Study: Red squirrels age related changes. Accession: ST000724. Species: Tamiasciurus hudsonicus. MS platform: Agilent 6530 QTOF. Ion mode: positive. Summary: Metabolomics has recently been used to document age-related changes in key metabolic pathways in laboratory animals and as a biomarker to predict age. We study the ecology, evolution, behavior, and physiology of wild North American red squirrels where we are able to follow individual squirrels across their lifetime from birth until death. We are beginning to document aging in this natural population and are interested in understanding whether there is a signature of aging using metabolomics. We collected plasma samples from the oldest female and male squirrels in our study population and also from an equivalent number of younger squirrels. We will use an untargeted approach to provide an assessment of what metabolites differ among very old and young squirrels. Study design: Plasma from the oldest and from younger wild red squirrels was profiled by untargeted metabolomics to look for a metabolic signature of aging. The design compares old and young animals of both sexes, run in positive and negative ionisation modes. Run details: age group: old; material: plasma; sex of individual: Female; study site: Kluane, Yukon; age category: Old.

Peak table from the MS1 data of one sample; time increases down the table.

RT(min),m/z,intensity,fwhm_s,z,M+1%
22.08,257.212,4.0e3,3,-,-
22.08,367.155,3.7e3,5,-,-
22.08,804.531,3.6e3,4,1,44
22.08,239.154,3.3e3,4,-,-
22.08,380.258,3.0e3,7,-,-
22.09,493.318,9.1e3,3,-,-
22.09,140.994,8.4e3,11,-,-
22.09,116.986,6.5e3,11,-,-
22.09,399.259,6.4e3,3,-,-
22.09,167.013,5.3e3,11,-,-
22.09,508.340,5.0e3,4,-,-
22.09,126.985,4.8e3,11,-,-
22.09,110.009,3.1e3,11,-,-
22.09,335.247,3.0e3,3,-,-
22.09,455.292,2.9e3,3,-,-
22.09,424.364,1.2e4,5,1,28
22.09,145.955,1.1e4,11,-,-
22.09,307.229,9.9e3,4,1,30
22.09,331.227,9.5e3,3,1,22
22.09,99.970,9.0e3,11,-,-
22.09,417.367,8.1e3,4,-,-
22.09,407.333,7.6e3,5,1,33
22.09,182.984,4.1e3,11,-,-
22.09,101.965,4.0e3,11,-,-
22.09,398.362,4.0e3,2,-,-
22.09,245.160,3.9e3,3,-,-
22.09,239.150,3.8e3,2,-,-
22.09,345.174,3.3e3,2,-,-
22.09,405.264,3.1e3,6,-,-
22.10,299.258,9.7e3,2,-,-
22.10,459.310,7.0e3,4,-,-
22.10,866.516,6.4e3,6,1,55
22.10,684.409,5.6e3,3,1,53
22.10,293.215,4.1e3,4,-,-
22.10,283.177,3.9e3,3,-,-
22.10,868.530,3.9e3,13,-,-
22.10,882.514,3.6e3,15,1,61
22.10,862.525,3.6e3,10,-,-
22.10,142.990,3.5e3,3,-,-
22.10,884.526,3.3e3,15,1,54
22.10,535.327,3.0e3,5,1,43
22.10,860.523,2.9e3,12,1,57
22.10,300.256,2.8e3,2,-,-
22.11,512.416,1.8e4,4,1,30
22.11,451.362,1.3e4,4,-,-
22.11,496.350,5.8e3,3,-,-
22.11,864.507,5.6e3,5,1,51
22.12,287.634,1.3e4,5,2,29
22.12,289.632,1.0e4,6,2,33
22.12,550.303,7.7e3,4,2,52
22.12,604.294,6.7e3,3,1,48
22.12,558.297,6.0e3,5,-,-
22.12,287.133,5.5e3,5,-,-
22.12,104.107,4.6e3,9,-,-
22.13,801.985,1.4e4,3,2,87
22.13,546.796,7.5e3,4,-,-
22.13,806.964,6.7e3,4,2,74
22.13,547.799,6.1e3,4,-,-
22.13,559.298,5.5e3,4,2,53
22.13,806.465,3.4e3,4,-,-
22.13,531.325,3.1e3,2,-,-
22.13,623.439,2.8e3,4,-,-
22.14,807.964,1.3e4,4,2,85
22.14,810.977,1.5e4,4,2,92
22.14,819.964,6.0e3,4,2,88
22.14,809.458,5.2e3,9,2,81
22.15,814.490,4.1e3,3,2,50
22.15,821.467,2.9e3,5,2,66
22.16,560.298,9.4e3,4,2,57
22.16,563.312,5.7e3,5,2,74
22.16,822.977,5.4e3,4,2,95
22.16,561.798,3.1e3,4,-,-
22.17,291.647,1.7e4,6,2,36
22.17,605.422,9.9e3,4,1,34
22.17,590.322,7.9e3,5,-,-
22.17,556.442,6.3e3,6,1,43
22.17,300.634,5.5e3,5,2,32
22.17,955.578,4.5e3,3,1,54
22.17,634.373,3.0e3,5,-,-
22.18,526.297,1.3e4,3,-,-
22.18,786.975,8.2e3,3,2,84
22.18,377.238,7.8e3,2,1,26
22.18,530.793,3.9e3,3,-,-
22.18,979.578,3.5e3,2,-,-
22.19,973.623,1.4e4,3,1,65
22.19,524.286,1.3e4,3,1,38
22.19,536.302,7.9e3,4,2,55
22.19,995.610,7.2e3,3,-,-
22.19,774.975,6.0e3,3,2,94
22.19,506.302,5.5e3,3,-,-
22.19,184.073,5.4e3,4,-,-
22.19,258.625,4.7e3,4,2,38
22.19,649.448,3.9e3,3,-,-
22.19,600.465,3.2e3,5,-,-
22.19,795.963,2.8e3,3,2,94
22.19,515.312,1.2e4,2,2,55
22.19,668.412,1.1e4,4,1,39
22.19,399.222,1.1e4,3,-,-
22.19,534.350,9.4e3,3,-,-
22.19,283.262,8.1e3,7,-,-
22.19,276.634,6.7e3,4,-,-
22.19,419.276,5.3e3,7,-,-
22.19,240.100,4.7e3,4,-,-
22.19,766.459,4.7e3,2,-,-
22.19,535.320,4.6e3,3,-,-
22.19,349.240,4.1e3,4,-,-
22.19,275.634,4.0e3,3,-,-
22.19,684.408,3.2e3,4,-,-
22.19,538.298,3.1e3,3,2,62
22.19,534.797,2.9e3,3,-,-
22.19,535.798,2.8e3,3,-,-
22.20,293.246,1.3e4,6,1,19
22.20,690.398,8.3e3,4,1,41
22.20,846.543,5.9e3,6,1,49
22.20,580.303,3.7e3,2,-,-
22.20,763.457,2.9e3,6,-,-
22.20,493.316,2.9e3,4,-,-
22.21,530.324,1.1e4,5,1,36
22.21,666.397,1.1e4,9,1,39
22.21,718.427,7.4e3,6,1,44
22.21,844.531,6.4e3,7,1,51
22.21,454.294,6.4e3,3,-,-
22.21,869.558,6.2e3,3,-,-
22.21,475.307,5.2e3,5,-,-
22.21,830.546,4.4e3,8,1,61
22.21,736.432,2.9e3,6,-,-
22.22,323.255,1.8e4,6,1,22
22.22,410.258,1.4e4,4,1,29
22.22,305.246,8.6e3,5,1,25
22.22,421.291,7.7e3,3,-,-
22.22,892.558,7.2e3,3,1,57
22.22,808.448,5.6e3,2,-,-
22.22,870.548,4.4e3,7,-,-
22.22,368.277,4.0e3,3,-,-
22.22,216.093,3.8e3,3,-,-
22.23,618.376,1.5e4,3,1,46
22.23,866.513,1.0e4,6,1,53
22.23,722.425,9.0e3,4,-,-
22.23,776.436,7.7e3,5,1,44
22.23,744.438,6.0e3,6,1,49
22.23,766.441,5.5e3,4,-,-
22.23,732.430,5.3e3,5,1,56
22.23,906.556,3.7e3,7,-,-
22.23,862.508,3.1e3,6,1,62
22.23,750.438,3.0e3,6,-,-
22.23,600.288,2.9e3,5,-,-
22.24,864.502,1.3e4,6,1,56
22.24,842.515,9.0e3,6,1,51
22.24,723.440,6.3e3,2,1,51
22.24,740.415,5.9e3,5,1,48
22.24,297.241,4.6e3,5,-,-
22.24,890.553,4.4e3,4,1,56
22.24,710.414,4.1e3,5,1,51
22.24,884.545,3.6e3,6,1,58
22.24,900.538,2.9e3,6,1,64
22.24,375.251,1.4e4,3,1,29
22.24,848.560,1.1e4,4,1,49
22.24,141.959,1.1e4,7,-,-
22.24,357.239,6.9e3,3,-,-
22.24,437.304,5.4e3,3,-,-
22.24,754.433,4.0e3,3,1,52
22.24,872.558,3.9e3,7,1,60
22.24,778.446,3.4e3,3,1,66
22.24,804.502,3.0e3,6,1,60
22.24,335.252,3.0e3,4,-,-
22.24,916.536,2.8e3,4,-,-
22.24,465.309,2.8e3,4,-,-
22.25,513.356,1.3e4,3,-,-
22.25,349.238,1.2e4,5,-,-
22.25,455.347,8.6e3,2,-,-
22.25,292.654,7.7e3,4,-,-
22.25,832.564,7.4e3,5,1,51
22.25,882.555,6.3e3,4,-,-
22.25,529.354,5.0e3,4,-,-
22.25,503.336,4.9e3,3,-,-
22.25,762.450,4.9e3,6,-,-
22.25,784.441,4.4e3,5,1,66
22.25,468.348,4.3e3,3,-,-
22.25,760.440,3.8e3,6,1,59
22.25,354.297,3.7e3,2,-,-
22.25,894.545,3.6e3,3,-,-
22.25,277.216,3.4e3,4,-,-
22.25,742.425,3.3e3,6,1,66
22.25,461.776,3.2e3,2,-,-
22.25,693.421,2.8e3,6,-,-
22.26,624.387,1.5e4,3,1,37
22.26,145.955,1.1e4,7,-,-
22.26,99.969,1.0e4,7,-,-
22.26,140.995,8.5e3,7,-,-
22.26,590.425,8.0e3,3,-,-
22.26,382.295,7.0e3,2,-,-
22.26,790.552,7.0e3,3,-,-
22.26,680.416,5.9e3,4,1,44
22.26,403.221,5.8e3,3,-,-
22.26,116.986,5.3e3,6,-,-
22.26,329.246,5.2e3,3,-,-
22.26,636.393,4.8e3,3,1,44
22.26,202.113,4.5e3,3,-,-
22.26,101.965,4.3e3,7,-,-
22.26,167.013,4.2e3,6,-,-
